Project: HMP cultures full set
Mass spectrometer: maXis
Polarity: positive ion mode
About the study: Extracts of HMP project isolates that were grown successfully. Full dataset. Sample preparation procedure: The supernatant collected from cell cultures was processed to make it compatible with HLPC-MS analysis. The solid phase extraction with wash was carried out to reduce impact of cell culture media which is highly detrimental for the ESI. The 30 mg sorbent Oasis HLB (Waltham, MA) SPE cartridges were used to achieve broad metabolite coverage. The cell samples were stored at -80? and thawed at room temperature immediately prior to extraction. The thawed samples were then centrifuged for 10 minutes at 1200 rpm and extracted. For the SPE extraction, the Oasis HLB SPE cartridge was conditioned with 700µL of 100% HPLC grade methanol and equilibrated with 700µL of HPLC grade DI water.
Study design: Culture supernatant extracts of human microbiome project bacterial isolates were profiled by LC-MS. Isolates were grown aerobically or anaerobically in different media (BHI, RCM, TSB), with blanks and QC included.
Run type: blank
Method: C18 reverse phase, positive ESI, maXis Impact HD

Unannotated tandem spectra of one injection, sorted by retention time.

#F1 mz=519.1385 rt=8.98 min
[299.061,100]
[149.044,39]
[167.055,31]
[281.051,26]
[344.976,24]
[415.036,23]
[300.062,22]
[225.043,21]
[147.065,19]
[283.031,18]

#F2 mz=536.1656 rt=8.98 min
[299.061,100]
[149.045,32]
[281.050,31]
[415.036,27]
[503.108,26]
[300.061,22]
[167.055,21]
[344.976,20]
[225.043,13]
[147.065,13]

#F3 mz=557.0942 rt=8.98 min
[557.096,100]
[429.077,4]
[313.070,2]
[225.037,2]
[319.180,2]
[326.959,2]
[341.095,2]
[326.918,2]
[549.365,2]
[227.029,2]

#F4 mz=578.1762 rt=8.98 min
[299.062,100]
[149.045,30]
[415.035,29]
[281.052,28]
[167.055,23]
[300.061,22]
[147.064,19]
[416.034,18]
[344.978,17]
[239.094,17]

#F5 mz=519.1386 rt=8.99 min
[299.062,100]
[149.044,36]
[415.037,32]
[167.055,30]
[281.051,26]
[300.062,26]
[344.976,19]
[147.065,15]
[359.027,14]
[223.064,13]

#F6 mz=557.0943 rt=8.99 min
[557.094,100]
[207.030,6]
[91.058,5]
[159.034,4]
[191.001,4]
[397.119,3]
[230.042,3]
[250.964,3]
[149.043,3]
[281.045,3]

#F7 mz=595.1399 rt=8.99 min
[355.070,100]
[299.062,78]
[356.070,40]
[225.045,34]
[239.093,22]
[223.064,22]
[357.068,18]
[281.052,18]
[285.010,17]
[300.063,17]

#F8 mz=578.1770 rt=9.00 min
[299.061,100]
[167.054,44]
[415.035,44]
[344.978,35]
[281.051,33]
[503.106,33]
[149.043,31]
[300.065,30]
[225.041,29]
[359.028,29]

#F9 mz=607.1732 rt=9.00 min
[237.079,100]
[181.071,83]
[163.060,57]
[299.061,32]
[311.099,27]
[149.044,25]
[225.041,21]
[385.115,20]
[238.081,16]
[355.069,15]

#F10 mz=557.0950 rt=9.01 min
[557.094,100]
[359.033,9]
[536.517,5]
[499.097,5]
[323.258,5]
[161.022,4]
[415.035,4]
[245.034,4]
[285.010,4]
[371.174,4]

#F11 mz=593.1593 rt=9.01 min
[355.069,100]
[299.061,65]
[356.070,27]
[225.044,25]
[281.051,24]
[285.011,24]
[239.095,23]
[357.071,19]
[300.060,18]
[418.998,13]

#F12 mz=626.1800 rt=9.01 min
[355.069,100]
[237.079,64]
[356.073,42]
[239.093,31]
[167.056,19]
[299.061,19]
[357.063,18]
[238.079,17]
[285.008,17]
[418.998,16]

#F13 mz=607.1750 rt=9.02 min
[237.079,100]
[163.059,40]
[181.072,35]
[355.072,29]
[299.060,28]
[311.099,27]
[149.045,24]
[225.044,19]
[223.063,17]
[239.089,15]

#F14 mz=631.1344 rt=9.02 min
[631.135,100]
[357.069,11]
[239.090,11]
[237.080,11]
[355.074,10]
[149.046,10]
[167.055,9]
[91.054,9]
[238.081,8]
[629.172,8]

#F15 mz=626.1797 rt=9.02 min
[355.071,100]
[237.079,88]
[299.062,50]
[285.011,27]
[356.070,25]
[221.087,23]
[239.096,22]
[266.999,22]
[357.067,21]
[238.080,17]

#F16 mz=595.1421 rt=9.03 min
[355.068,100]
[225.045,94]
[299.061,70]
[285.008,43]
[237.078,40]
[301.064,34]
[281.051,33]
[300.060,30]
[356.068,27]
[357.072,27]

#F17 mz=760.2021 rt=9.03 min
[371.102,100]
[225.042,94]
[299.062,87]
[223.064,66]
[355.071,59]
[372.103,44]
[285.010,37]
[207.033,36]
[281.051,33]
[266.998,30]

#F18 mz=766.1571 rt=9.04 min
[766.158,100]
[763.248,42]
[225.045,32]
[373.098,25]
[301.058,25]
[357.067,25]
[223.063,25]
[764.251,22]
[299.065,22]
[300.065,17]

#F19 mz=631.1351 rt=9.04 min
[631.135,100]
[239.093,16]
[355.062,15]
[266.999,15]
[237.080,15]
[356.074,15]
[147.064,14]
[149.050,12]
[225.045,10]
[91.060,10]

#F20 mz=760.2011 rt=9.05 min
[371.101,100]
[299.062,77]
[225.043,68]
[355.070,62]
[223.063,61]
[372.100,32]
[281.051,31]
[297.083,29]
[207.033,26]
[429.089,25]

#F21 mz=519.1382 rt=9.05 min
[299.061,100]
[300.064,23]
[281.051,23]
[223.065,22]
[301.060,21]
[415.032,21]
[359.027,19]
[225.041,19]
[167.055,16]
[266.997,15]

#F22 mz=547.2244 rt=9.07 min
[359.026,100]
[429.090,91]
[355.070,66]
[299.061,60]
[285.007,42]
[430.089,35]
[225.043,35]
[544.121,35]
[360.025,33]
[267.000,30]

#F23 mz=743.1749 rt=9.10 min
[299.062,100]
[355.069,87]
[371.102,70]
[225.044,50]
[285.009,50]
[149.043,37]
[359.028,36]
[356.070,34]
[429.088,34]
[281.051,34]

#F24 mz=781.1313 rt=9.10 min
[781.134,100]
[779.235,25]
[149.045,22]
[225.043,22]
[778.265,19]
[777.279,17]
[299.063,15]
[419.996,13]
[167.059,12]
[190.074,12]

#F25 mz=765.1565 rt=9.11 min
[765.156,100]
[371.101,16]
[373.097,15]
[372.102,14]
[299.062,14]
[225.043,13]
[223.064,13]
[355.070,11]
[357.066,9]
[356.071,8]

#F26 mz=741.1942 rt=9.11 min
[299.061,100]
[149.045,48]
[359.028,37]
[281.052,36]
[355.069,34]
[225.042,33]
[300.062,29]
[239.096,28]
[429.087,26]
[167.056,25]

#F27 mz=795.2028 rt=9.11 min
[795.203,100]
[237.078,35]
[299.060,17]
[238.080,16]
[371.104,16]
[372.100,13]
[225.042,13]
[223.064,12]
[301.060,12]
[355.069,12]

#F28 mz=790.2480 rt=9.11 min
[237.079,100]
[371.102,66]
[299.061,49]
[355.070,42]
[225.043,40]
[285.008,28]
[445.121,27]
[429.088,23]
[223.062,23]
[238.081,22]

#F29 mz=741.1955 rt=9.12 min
[299.062,100]
[429.088,35]
[359.029,32]
[355.071,32]
[503.107,30]
[281.051,28]
[239.095,27]
[149.045,26]
[415.037,26]
[300.062,26]

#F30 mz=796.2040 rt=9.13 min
[796.204,100]
[237.079,41]
[373.100,21]
[299.063,20]
[238.081,20]
[225.044,19]
[239.077,18]
[223.064,15]
[371.101,14]
[300.064,14]

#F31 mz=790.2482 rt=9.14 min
[237.079,100]
[371.101,75]
[299.062,57]
[355.070,51]
[445.120,34]
[225.043,32]
[429.089,29]
[223.063,28]
[372.103,26]
[285.010,25]

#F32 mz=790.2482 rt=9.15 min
[237.079,100]
[371.101,87]
[299.062,63]
[355.070,56]
[225.043,33]
[429.089,33]
[223.063,32]
[445.121,31]
[285.009,29]
[281.050,26]

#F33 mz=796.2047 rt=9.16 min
[796.204,100]
[237.079,24]
[299.062,14]
[239.077,13]
[373.100,11]
[238.080,11]
[355.069,10]
[225.042,10]
[301.060,9]
[372.102,9]

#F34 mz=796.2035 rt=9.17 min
[796.203,100]
[237.079,36]
[239.077,26]
[373.098,22]
[238.078,21]
[299.062,20]
[301.058,15]
[357.069,14]
[371.099,14]
[431.086,12]

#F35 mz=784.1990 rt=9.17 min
[299.059,100]
[237.077,58]
[225.042,50]
[239.095,45]
[167.056,44]
[281.052,42]
[359.027,39]
[429.093,37]
[503.106,35]
[285.009,33]

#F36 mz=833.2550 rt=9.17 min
[299.063,100]
[281.051,54]
[149.047,42]
[225.039,39]
[445.128,38]
[300.065,37]
[226.040,34]
[237.082,34]
[371.097,32]
[765.146,31]

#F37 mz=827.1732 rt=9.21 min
[827.173,100]
[824.261,24]
[823.254,18]
[825.240,13]
[825.121,13]
[371.101,10]
[490.060,9]
[489.049,7]
[491.060,7]
[299.066,7]

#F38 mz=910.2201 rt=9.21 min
[225.045,100]
[355.069,76]
[299.065,75]
[149.046,61]
[563.071,60]
[167.055,58]
[637.091,57]
[285.010,49]
[360.024,48]
[505.085,48]

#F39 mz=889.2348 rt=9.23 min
[355.069,100]
[429.089,99]
[299.063,97]
[239.095,96]
[225.042,89]
[359.029,80]
[149.045,73]
[221.085,46]
[285.010,46]
[430.090,40]

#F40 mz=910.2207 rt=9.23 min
[225.042,100]
[299.062,94]
[149.043,73]
[371.102,67]
[223.065,66]
[355.073,62]
[418.995,54]
[579.107,40]
[429.088,35]
[400.986,34]

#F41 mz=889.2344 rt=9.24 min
[429.089,100]
[355.070,98]
[299.062,69]
[239.095,66]
[225.043,49]
[359.029,47]
[149.044,40]
[430.090,36]
[221.085,33]
[356.071,30]

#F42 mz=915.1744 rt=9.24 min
[915.174,100]
[299.060,9]
[225.045,8]
[223.065,6]
[301.062,5]
[913.245,5]
[247.934,4]
[167.056,4]
[911.295,4]
[372.104,4]

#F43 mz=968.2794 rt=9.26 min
[355.071,100]
[371.102,84]
[429.089,64]
[299.062,50]
[285.010,45]
[359.029,39]
[225.042,35]
[372.101,32]
[445.121,29]
[149.045,24]

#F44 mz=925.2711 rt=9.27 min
[371.102,100]
[355.070,70]
[299.062,58]
[445.121,43]
[285.010,41]
[225.043,40]
[372.102,35]
[429.088,32]
[281.051,30]
[223.064,29]

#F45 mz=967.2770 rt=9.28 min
[355.070,100]
[371.101,79]
[429.088,76]
[299.062,73]
[359.027,61]
[285.010,59]
[225.042,45]
[356.070,39]
[267.000,34]
[445.120,33]

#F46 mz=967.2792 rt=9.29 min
[355.069,100]
[371.101,95]
[299.064,63]
[429.090,63]
[285.010,56]
[225.043,44]
[359.028,44]
[266.998,35]
[149.044,32]
[239.094,32]

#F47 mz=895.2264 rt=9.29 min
[239.094,100]
[431.087,86]
[355.070,84]
[357.068,82]
[299.062,78]
[429.089,69]
[356.070,66]
[149.045,64]
[430.089,61]
[225.043,57]

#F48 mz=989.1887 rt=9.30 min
[989.191,100]
[929.226,36]
[931.228,29]
[930.229,24]
[932.227,18]
[987.287,12]
[299.064,6]
[355.068,6]
[87.055,6]
[371.102,6]

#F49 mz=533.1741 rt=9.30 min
[415.038,100]
[344.976,43]
[416.036,39]
[531.485,29]
[417.031,25]
[359.030,23]
[326.964,21]
[345.971,14]
[416.076,11]
[431.071,11]

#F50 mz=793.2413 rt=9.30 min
[793.242,100]
[299.063,17]
[355.070,17]
[790.215,16]
[791.285,16]
[790.257,14]
[419.995,13]
[225.044,12]
[285.006,11]
[237.082,10]

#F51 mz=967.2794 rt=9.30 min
[445.117,100]
[371.097,98]
[355.072,76]
[430.094,74]
[359.028,72]
[285.008,62]
[429.094,60]
[299.069,58]
[357.065,45]
[223.063,41]

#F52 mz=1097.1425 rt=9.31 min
[929.224,100]
[930.224,85]
[931.222,65]
[932.227,18]
[933.227,9]
[101.071,8]
[126.068,6]
[930.316,6]
[192.090,5]
[934.198,5]

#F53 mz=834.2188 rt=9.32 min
[371.100,100]
[299.062,95]
[225.042,59]
[355.068,52]
[300.062,49]
[285.008,48]
[223.062,45]
[359.028,41]
[149.043,39]
[445.124,33]

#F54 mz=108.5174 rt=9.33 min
[78.999,100]
[93.065,97]
[92.950,66]

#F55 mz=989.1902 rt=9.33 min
[989.190,100]
[987.290,26]
[355.066,17]
[929.211,14]
[931.228,12]
[299.060,10]
[149.047,9]
[223.060,8]
[87.055,8]
[356.074,8]

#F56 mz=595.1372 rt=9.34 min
[299.062,100]
[225.044,70]
[355.071,52]
[297.081,29]
[223.064,28]
[281.050,25]
[285.009,24]
[207.034,24]
[357.069,17]
[283.031,16]

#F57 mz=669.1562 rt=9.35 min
[355.069,100]
[299.061,38]
[371.100,35]
[225.042,33]
[356.072,25]
[429.091,20]
[223.064,18]
[300.063,17]
[266.999,15]
[357.067,15]

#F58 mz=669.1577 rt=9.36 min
[355.073,100]
[299.062,64]
[225.042,52]
[371.103,48]
[429.092,43]
[356.069,34]
[359.032,32]
[285.011,31]
[223.066,30]
[281.050,25]

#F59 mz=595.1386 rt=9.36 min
[299.062,100]
[355.069,58]
[225.041,50]
[223.062,33]
[297.080,20]
[300.064,20]
[266.998,19]
[281.048,19]
[285.009,17]
[207.039,14]

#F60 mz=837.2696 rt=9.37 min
[837.270,100]
[835.263,15]
[834.276,14]
[833.275,11]
[299.060,7]
[355.068,6]
[638.098,5]
[225.044,4]
[147.061,4]
[360.032,4]

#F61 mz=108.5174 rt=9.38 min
[93.040,100]

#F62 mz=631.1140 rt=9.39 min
[631.112,100]
[629.220,5]
[109.104,4]
[149.045,3]
[225.040,2]
[239.102,2]
[359.028,2]
[223.055,2]
[267.101,2]
[228.998,2]

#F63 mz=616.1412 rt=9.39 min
[616.140,100]
[358.068,54]
[357.067,54]
[356.071,34]
[240.097,22]
[355.071,19]
[359.065,19]
[301.060,18]
[239.095,18]
[149.047,16]

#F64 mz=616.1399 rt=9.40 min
[616.140,100]
[357.069,54]
[358.068,35]
[356.069,20]
[301.060,19]
[287.008,17]
[359.066,17]
[613.181,15]
[149.044,15]
[241.092,14]

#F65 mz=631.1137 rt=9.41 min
[631.112,100]
[149.045,3]
[109.099,2]
[299.060,2]
[442.960,2]
[239.097,1]
[123.040,1]
[629.214,1]
[623.698,1]
[349.987,1]

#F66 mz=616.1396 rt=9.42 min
[616.140,100]
[357.069,50]
[358.068,37]
[356.069,25]
[301.059,18]
[240.096,14]
[239.094,14]
[241.093,14]
[613.183,14]
[355.069,14]

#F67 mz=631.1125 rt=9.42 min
[631.114,100]
[221.087,1]
[584.455,1]
[326.967,1]
[149.046,1]
[167.055,1]
[629.200,1]
[281.045,1]
[373.134,1]
[616.162,1]

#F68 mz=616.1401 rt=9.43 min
[616.140,100]
[357.069,28]
[358.068,27]
[356.070,20]
[301.061,12]
[359.066,10]
[613.183,10]
[239.094,9]
[355.072,9]
[300.061,9]

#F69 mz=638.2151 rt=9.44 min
[635.109,100]
[636.109,32]
[221.090,17]
[385.957,15]
[266.997,14]
[149.045,13]
[147.065,12]
[473.122,12]
[360.027,12]
[299.056,12]

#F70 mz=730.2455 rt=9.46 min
[237.079,100]
[238.080,18]
[239.077,10]
[223.063,7]
[311.096,5]
[207.069,5]
[730.243,4]
[225.038,2]

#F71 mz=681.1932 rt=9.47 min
[237.079,100]
[238.079,21]
[181.071,15]
[163.059,10]
[299.063,10]
[149.046,9]
[239.079,7]
[311.096,7]
[167.056,6]
[225.049,6]

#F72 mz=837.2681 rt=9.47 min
[837.266,100]
[371.100,41]
[299.060,33]
[223.064,32]
[355.070,29]
[225.044,26]
[835.225,19]
[285.010,19]
[356.069,17]
[445.119,16]

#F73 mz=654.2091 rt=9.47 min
[355.071,100]
[299.062,54]
[297.082,48]
[356.071,35]
[223.062,34]
[225.043,26]
[357.065,21]
[371.101,18]
[285.009,17]
[239.094,15]

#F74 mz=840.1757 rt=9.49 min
[840.175,100]
[299.064,30]
[371.103,29]
[373.100,29]
[225.043,25]
[837.269,23]
[301.062,21]
[372.100,21]
[223.062,20]
[357.067,18]

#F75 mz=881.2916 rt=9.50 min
[881.296,100]
[879.277,11]
[371.099,10]
[878.311,9]
[877.300,7]
[299.065,7]
[355.073,7]
[225.053,6]
[638.083,6]
[461.954,6]

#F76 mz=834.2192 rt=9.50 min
[371.101,100]
[299.062,55]
[355.070,51]
[223.063,41]
[225.043,41]
[372.101,34]
[445.120,27]
[297.083,25]
[285.009,20]
[429.088,19]

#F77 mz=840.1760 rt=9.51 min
[840.176,100]
[373.098,15]
[371.102,12]
[299.063,12]
[225.043,11]
[223.065,10]
[837.266,10]
[372.101,10]
[355.069,9]
[357.069,9]

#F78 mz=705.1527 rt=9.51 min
[705.155,100]
[237.077,73]
[239.077,47]
[238.075,26]
[357.070,21]
[359.029,21]
[149.036,18]
[190.996,17]
[355.071,17]
[432.095,17]

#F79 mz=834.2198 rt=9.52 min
[371.101,100]
[299.062,73]
[225.043,68]
[355.069,61]
[285.008,41]
[223.063,38]
[372.101,34]
[281.050,32]
[445.120,28]
[266.999,28]

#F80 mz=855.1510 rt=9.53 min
[855.151,100]
[853.260,26]
[239.096,22]
[851.296,18]
[266.999,15]
[359.032,15]
[299.061,14]
[851.236,12]
[852.294,12]
[285.013,11]

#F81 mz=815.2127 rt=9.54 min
[355.071,100]
[299.061,65]
[239.093,45]
[356.070,31]
[285.010,26]
[281.053,22]
[149.044,22]
[225.043,22]
[167.055,21]
[221.085,21]

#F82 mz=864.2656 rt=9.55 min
[237.079,100]
[371.100,76]
[355.069,67]
[299.061,50]
[445.120,37]
[285.009,29]
[372.101,27]
[429.090,24]
[225.044,24]
[223.064,24]

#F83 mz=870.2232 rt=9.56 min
[870.222,100]
[237.079,48]
[299.062,28]
[355.072,25]
[225.044,22]
[357.069,20]
[373.098,20]
[238.081,18]
[356.071,18]
[285.009,18]

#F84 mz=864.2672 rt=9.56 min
[237.079,100]
[371.102,74]
[355.070,69]
[299.062,48]
[445.120,35]
[285.010,31]
[225.043,31]
[372.102,27]
[223.064,26]
[429.090,24]

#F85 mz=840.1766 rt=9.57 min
[840.177,100]
[371.101,23]
[299.063,20]
[225.044,20]
[373.098,19]
[357.069,17]
[355.071,16]
[372.102,16]
[301.060,14]
[447.118,13]

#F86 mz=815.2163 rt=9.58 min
[355.071,100]
[299.062,50]
[239.095,36]
[356.072,34]
[357.070,18]
[429.090,17]
[221.085,15]
[281.053,15]
[149.045,14]
[300.062,14]

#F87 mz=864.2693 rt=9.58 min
[237.080,100]
[371.102,73]
[355.070,64]
[299.062,52]
[445.121,37]
[285.011,34]
[225.043,29]
[372.103,24]
[223.064,23]
[429.091,23]

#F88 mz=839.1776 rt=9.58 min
[839.177,100]
[299.063,21]
[225.044,20]
[371.103,19]
[373.100,15]
[355.071,15]
[372.102,15]
[300.061,12]
[223.064,12]
[356.071,11]

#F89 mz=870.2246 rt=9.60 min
[870.226,100]
[237.079,27]
[371.102,25]
[357.068,19]
[225.044,15]
[299.061,14]
[301.056,12]
[372.107,12]
[239.083,12]
[285.008,11]

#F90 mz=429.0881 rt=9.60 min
[359.027,100]
[429.087,28]
[167.051,24]
[360.033,21]
[361.028,17]
[341.019,16]
[147.067,14]
[149.044,14]
[90.061,5]
[150.043,5]

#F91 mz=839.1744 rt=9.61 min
[839.174,100]
[371.099,20]
[355.068,18]
[225.043,16]
[372.101,16]
[299.063,16]
[373.100,15]
[356.069,11]
[223.062,11]
[300.061,11]

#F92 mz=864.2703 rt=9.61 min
[355.073,100]
[299.060,83]
[237.079,79]
[861.322,78]
[371.101,73]
[225.045,68]
[285.009,42]
[429.092,36]
[356.072,35]
[372.103,34]

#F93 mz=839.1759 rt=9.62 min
[839.177,100]
[371.102,29]
[372.101,23]
[299.063,21]
[373.098,20]
[355.070,15]
[225.043,15]
[356.067,13]
[837.211,13]
[223.062,13]

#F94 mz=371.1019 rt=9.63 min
[355.071,100]
[285.010,61]
[267.002,37]
[299.054,26]
[286.006,24]
[369.266,23]
[303.014,21]
[356.071,18]
[248.986,17]
[92.060,17]

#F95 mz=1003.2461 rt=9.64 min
[1003.246,100]
[371.100,45]
[372.102,27]
[299.062,25]
[355.070,25]
[445.122,19]
[446.122,19]
[225.043,17]
[373.100,17]
[356.071,16]

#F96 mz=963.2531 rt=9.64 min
[299.061,100]
[239.095,69]
[355.070,51]
[225.042,48]
[359.028,46]
[429.089,45]
[149.044,42]
[281.052,36]
[167.055,29]
[221.084,26]

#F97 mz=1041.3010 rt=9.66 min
[355.072,100]
[285.008,73]
[371.102,63]
[299.063,54]
[359.030,50]
[445.118,49]
[225.042,48]
[372.103,43]
[267.001,37]
[281.048,36]

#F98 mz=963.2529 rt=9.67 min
[299.062,100]
[429.090,73]
[355.071,70]
[239.095,68]
[225.043,48]
[503.108,46]
[359.029,45]
[149.045,40]
[281.052,32]
[221.085,30]

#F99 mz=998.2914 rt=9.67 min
[371.102,100]
[355.070,69]
[445.122,54]
[299.062,49]
[285.010,34]
[372.103,33]
[429.090,30]
[359.029,29]
[225.044,27]
[281.052,22]

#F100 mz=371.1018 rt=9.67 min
[285.008,100]
[355.070,73]
[283.028,32]
[356.071,30]
[299.057,25]
[268.977,24]
[266.990,22]
[369.259,20]
[357.065,20]
[300.078,17]
